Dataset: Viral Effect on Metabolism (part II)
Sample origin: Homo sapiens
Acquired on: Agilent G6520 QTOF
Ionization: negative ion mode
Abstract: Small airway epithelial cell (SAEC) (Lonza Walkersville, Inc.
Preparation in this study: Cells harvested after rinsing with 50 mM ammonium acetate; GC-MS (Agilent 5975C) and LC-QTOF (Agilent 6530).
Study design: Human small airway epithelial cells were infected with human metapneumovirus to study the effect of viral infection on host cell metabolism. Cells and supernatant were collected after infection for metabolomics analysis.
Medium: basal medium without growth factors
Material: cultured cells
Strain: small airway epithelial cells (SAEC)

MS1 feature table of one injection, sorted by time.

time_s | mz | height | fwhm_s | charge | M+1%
1733 | 344.995 | 1.1e3 | 8 | - | -
1733 | 183.007 | 9.3e2 | 22 | - | -
1733 | 402.996 | 8.1e2 | 16 | - | -
1733 | 599.379 | 8.0e2 | 42 | 1 | 42
1734 | 304.170 | 8.6e2 | 87 | - | -
1735 | 365.254 | 1.1e3 | 30 | - | -
1736 | 297.033 | 8.3e2 | 16 | - | -
1737 | 1015.989 | 1.0e3 | 7 | - | -
1737 | 326.020 | 8.4e2 | 58 | - | -
1738 | 435.280 | 1.1e3 | 31 | - | -
1738 | 605.998 | 9.1e2 | 73 | - | -
1738 | 293.889 | 8.7e2 | 21 | - | -
1739 | 480.972 | 8.2e2 | 10 | - | -
1740 | 261.125 | 9.3e2 | 24 | - | -
1741 | 272.883 | 8.6e2 | 69 | - | -
1742 | 361.190 | 8.3e2 | 61 | - | -
1743 | 248.051 | 1.1e3 | 14 | - | -
1744 | 286.104 | 1.2e3 | 9 | - | -
1744 | 196.997 | 1.1e3 | 12 | - | -
1744 | 214.913 | 8.9e2 | 49 | - | -
1745 | 418.250 | 1.0e3 | 130 | - | -
1746 | 194.906 | 1.7e3 | 84 | - | -
1746 | 261.057 | 1.5e3 | 26 | - | -
1746 | 448.269 | 1.2e3 | 7 | - | -
1746 | 350.109 | 7.9e2 | 126 | - | -
1746 | 366.049 | 7.9e2 | 19 | - | -
1747 | 286.048 | 9.4e2 | 72 | - | -
1747 | 134.973 | 8.0e2 | 14 | - | -
1748 | 196.994 | 1.2e3 | 15 | - | -
1748 | 473.286 | 1.2e3 | 89 | - | -
1748 | 377.187 | 8.0e2 | 14 | - | -
1749 | 119.136 | 9.8e2 | 149 | - | -
1749 | 176.928 | 8.5e2 | 33 | - | -
1751 | 311.168 | 1.3e3 | 56 | - | -
1751 | 262.076 | 1.1e3 | 15 | - | -
1752 | 263.098 | 1.0e3 | 12 | - | -
1752 | 224.166 | 7.8e2 | 11 | - | -
1753 | 434.294 | 1.6e3 | 91 | - | -
1753 | 351.096 | 1.2e3 | 14 | - | -
1753 | 220.065 | 1.1e3 | 66 | - | -
1755 | 233.924 | 1.5e3 | 105 | - | -
1755 | 294.983 | 7.6e2 | 40 | - | -
1756 | 248.047 | 1.0e3 | 8 | - | -
1756 | 463.285 | 9.9e2 | 22 | - | -
1756 | 297.156 | 9.3e2 | 6 | - | -
1756 | 404.234 | 7.6e2 | 22 | - | -
1757 | 480.973 | 8.7e2 | 10 | - | -
1758 | 263.043 | 1.5e3 | 7 | - | -
1758 | 351.095 | 1.4e3 | 67 | - | -
1758 | 347.011 | 7.6e2 | 17 | - | -
1758 | 487.291 | 7.6e2 | 11 | - | -
1759 | 591.338 | 9.6e2 | 70 | - | -
1760 | 262.072 | 1.2e3 | 15 | - | -
1760 | 261.124 | 9.2e2 | 44 | - | -
1760 | 608.386 | 8.4e2 | 12 | - | -
1761 | 248.051 | 1.0e3 | 11 | - | -
1761 | 489.301 | 7.9e2 | 13 | - | -
1762 | 138.939 | 1.5e3 | 11 | - | -
1763 | 480.967 | 1.1e3 | 10 | - | -
1764 | 318.148 | 1.2e3 | 152 | - | -
1764 | 354.852 | 8.3e2 | 15 | - | -
1764 | 388.814 | 7.6e2 | 120 | - | -
1765 | 291.101 | 1.5e3 | 100 | - | -
1765 | 307.013 | 1.2e3 | 21 | - | -
1765 | 266.151 | 9.8e2 | 42 | - | -
1765 | 293.175 | 9.6e2 | 4 | - | -
1765 | 417.268 | 8.6e2 | 39 | - | -
1766 | 344.987 | 1.4e3 | 26 | - | -
1767 | 254.137 | 7.8e2 | 16 | - | -
1768 | 435.274 | 9.6e2 | 30 | - | -
1769 | 341.029 | 1.4e3 | 21 | - | -
1769 | 125.007 | 8.7e2 | 41 | - | -
1770 | 271.083 | 1.7e3 | 50 | - | -
1770 | 195.034 | 1.2e3 | 59 | - | -
1770 | 449.287 | 1.2e3 | 51 | - | -
1770 | 196.995 | 1.0e3 | 5 | - | -
1771 | 261.127 | 8.3e2 | 9 | - | -
1771 | 599.373 | 7.6e2 | 64 | - | -
1772 | 156.949 | 1.5e3 | 49 | - | -
1772 | 255.024 | 1.2e3 | 25 | - | -
1772 | 449.282 | 1.1e3 | 11 | - | -
1772 | 112.986 | 8.5e2 | 20 | - | -
1772 | 366.054 | 8.5e2 | 74 | - | -
1772 | 364.888 | 8.1e2 | 88 | - | -
1773 | 345.089 | 1.1e3 | 42 | - | -
1773 | 369.098 | 8.2e2 | 9 | - | -
1773 | 176.925 | 7.8e2 | 15 | - | -
1773 | 297.028 | 7.7e2 | 11 | - | -
1774 | 248.047 | 1.2e3 | 6 | - | -
1774 | 608.383 | 8.0e2 | 13 | - | -
1774 | 194.977 | 7.7e2 | 8 | - | -
1775 | 461.293 | 9.9e2 | 17 | - | -
1775 | 352.856 | 9.4e2 | 33 | - | -
1775 | 116.998 | 8.1e2 | 14 | - | -
1776 | 297.151 | 1.0e3 | 22 | - | -
1776 | 383.120 | 7.7e2 | 76 | - | -
1777 | 494.968 | 1.5e3 | 210 | - | -
1777 | 291.097 | 1.0e3 | 10 | - | -
1777 | 214.916 | 9.7e2 | 7 | - | -
1777 | 192.903 | 9.1e2 | 44 | - | -
